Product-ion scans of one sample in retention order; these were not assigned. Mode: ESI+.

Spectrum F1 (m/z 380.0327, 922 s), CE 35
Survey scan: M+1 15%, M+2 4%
TALL [above 33% of base peak]:
312.006

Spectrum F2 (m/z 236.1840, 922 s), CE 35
SHORT [below 8%]:
166.153
TALL [above 33% of base peak]:
86.118, 87.101

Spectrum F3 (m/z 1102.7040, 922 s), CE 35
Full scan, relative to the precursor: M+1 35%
MEDIUM [8-33%]:
339.263, 485.507, 486.392, 647.393, 892.483
TALL [above 33% of base peak]:
648.408, 665.245, 666.238, 1044.425, 1084.647

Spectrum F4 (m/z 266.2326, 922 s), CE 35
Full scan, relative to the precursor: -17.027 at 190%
MEDIUM [8-33%]:
166.034, 212.166, 222.159, 234.125, 242.834, 250.178
TALL [above 33% of base peak]:
202.087, 238.030, 249.090, 257.268

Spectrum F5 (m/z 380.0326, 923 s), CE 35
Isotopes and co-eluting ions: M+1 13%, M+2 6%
TALL [above 33% of base peak]:
311.993

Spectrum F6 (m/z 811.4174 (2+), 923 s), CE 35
MEDIUM [8-33%]:
666.230, 681.067, 722.799, 788.530, 793.813, 1164.568, 1165.508
TALL [above 33% of base peak]:
680.259, 736.795, 737.453

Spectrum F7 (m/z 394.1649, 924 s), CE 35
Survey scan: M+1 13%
SHORT [below 8%]:
162.093, 230.030, 376.287
MEDIUM [8-33%]:
319.176
TALL [above 33% of base peak]:
248.010, 265.095

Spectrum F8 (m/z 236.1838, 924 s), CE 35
SHORT [below 8%]:
166.116
TALL [above 33% of base peak]:
86.090, 87.124

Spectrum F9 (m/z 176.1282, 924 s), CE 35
SHORT [below 8%]:
132.069, 149.065, 154.887
MEDIUM [8-33%]:
134.168, 153.096, 159.007, 166.994
TALL [above 33% of base peak]:
130.139, 134.990, 158.107

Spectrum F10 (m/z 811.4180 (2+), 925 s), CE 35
MEDIUM [8-33%]:
666.485, 680.989, 722.979, 737.395, 788.355, 793.615, 1066.448, 1165.553
TALL [above 33% of base peak]:
680.250, 736.791

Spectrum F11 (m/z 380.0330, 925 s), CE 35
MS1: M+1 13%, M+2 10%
TALL [above 33% of base peak]:
311.988

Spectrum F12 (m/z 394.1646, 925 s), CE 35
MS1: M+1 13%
SHORT [below 8%]:
162.169, 376.280
MEDIUM [8-33%]:
230.013, 319.248
TALL [above 33% of base peak]:
247.998, 265.128

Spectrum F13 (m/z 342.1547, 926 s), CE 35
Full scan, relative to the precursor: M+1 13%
SHORT [below 8%]:
297.095, 333.681
MEDIUM [8-33%]:
124.073, 261.089, 296.037, 333.049
TALL [above 33% of base peak]:
180.166, 274.039, 280.238, 324.133

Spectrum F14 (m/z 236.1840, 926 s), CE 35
SHORT [below 8%]:
166.190, 227.647
TALL [above 33% of base peak]:
86.123, 87.196

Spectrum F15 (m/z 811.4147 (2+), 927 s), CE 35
MEDIUM [8-33%]:
666.438, 680.984, 722.953, 788.492, 793.677, 1164.536, 1165.553
TALL [above 33% of base peak]:
680.242, 736.750, 737.476

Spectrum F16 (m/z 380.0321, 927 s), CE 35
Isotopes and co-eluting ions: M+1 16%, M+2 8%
TALL [above 33% of base peak]:
311.957

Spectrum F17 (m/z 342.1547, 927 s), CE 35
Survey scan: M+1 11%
MEDIUM [8-33%]:
124.102, 251.114, 251.991, 280.222, 329.751, 332.958, 333.814
TALL [above 33% of base peak]:
180.217, 274.090, 324.101

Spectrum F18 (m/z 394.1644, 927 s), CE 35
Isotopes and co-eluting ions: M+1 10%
SHORT [below 8%]:
161.995, 230.075, 247.249, 376.159, 384.927
MEDIUM [8-33%]:
319.098
TALL [above 33% of base peak]:
248.167, 265.082

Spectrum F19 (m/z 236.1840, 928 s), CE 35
SHORT [below 8%]:
166.175
TALL [above 33% of base peak]:
86.079, 87.067

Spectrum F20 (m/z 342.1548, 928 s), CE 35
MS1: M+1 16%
SHORT [below 8%]:
251.915, 298.115, 313.360, 317.265
MEDIUM [8-33%]:
123.948, 261.292, 280.128
TALL [above 33% of base peak]:
180.033, 274.128, 324.262

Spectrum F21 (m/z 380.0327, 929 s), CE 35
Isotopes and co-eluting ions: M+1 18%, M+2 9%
TALL [above 33% of base peak]:
311.907

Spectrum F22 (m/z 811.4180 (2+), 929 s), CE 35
MEDIUM [8-33%]:
666.217, 681.018, 722.835, 788.321, 793.617, 1165.517, 1222.537
TALL [above 33% of base peak]:
680.234, 736.775, 737.504

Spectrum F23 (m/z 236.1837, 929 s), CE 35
SHORT [below 8%]:
166.163
TALL [above 33% of base peak]:
86.074, 87.078

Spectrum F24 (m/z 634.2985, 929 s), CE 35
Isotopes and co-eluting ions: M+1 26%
TALL [above 33% of base peak]:
472.291

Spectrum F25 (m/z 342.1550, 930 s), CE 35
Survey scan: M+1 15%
SHORT [below 8%]:
284.824, 296.350, 309.935, 325.132
MEDIUM [8-33%]:
318.989, 332.988, 333.870
TALL [above 33% of base peak]:
180.115, 274.055, 324.129

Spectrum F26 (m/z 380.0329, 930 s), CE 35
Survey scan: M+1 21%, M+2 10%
TALL [above 33% of base peak]:
311.924

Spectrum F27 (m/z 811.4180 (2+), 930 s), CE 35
MEDIUM [8-33%]:
666.209, 680.975, 722.747, 788.535, 793.483, 1164.523, 1165.446
TALL [above 33% of base peak]:
680.162, 736.795, 737.479

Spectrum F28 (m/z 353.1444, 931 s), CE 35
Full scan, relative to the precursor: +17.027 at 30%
MEDIUM [8-33%]:
265.253, 272.125, 317.154, 321.968
TALL [above 33% of base peak]:
308.139, 335.139, 335.995, 341.266, 343.984, 344.766

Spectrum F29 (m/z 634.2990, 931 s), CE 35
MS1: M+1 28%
TALL [above 33% of base peak]:
472.259

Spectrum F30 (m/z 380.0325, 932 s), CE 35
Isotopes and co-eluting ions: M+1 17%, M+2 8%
TALL [above 33% of base peak]:
311.924

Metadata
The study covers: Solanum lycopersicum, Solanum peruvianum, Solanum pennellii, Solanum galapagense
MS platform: LTQ-FT (Thermo Fisher Scientific)
This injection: tissue: fruit; cultivar: LA1777; organism: Solanum habrochaites
Data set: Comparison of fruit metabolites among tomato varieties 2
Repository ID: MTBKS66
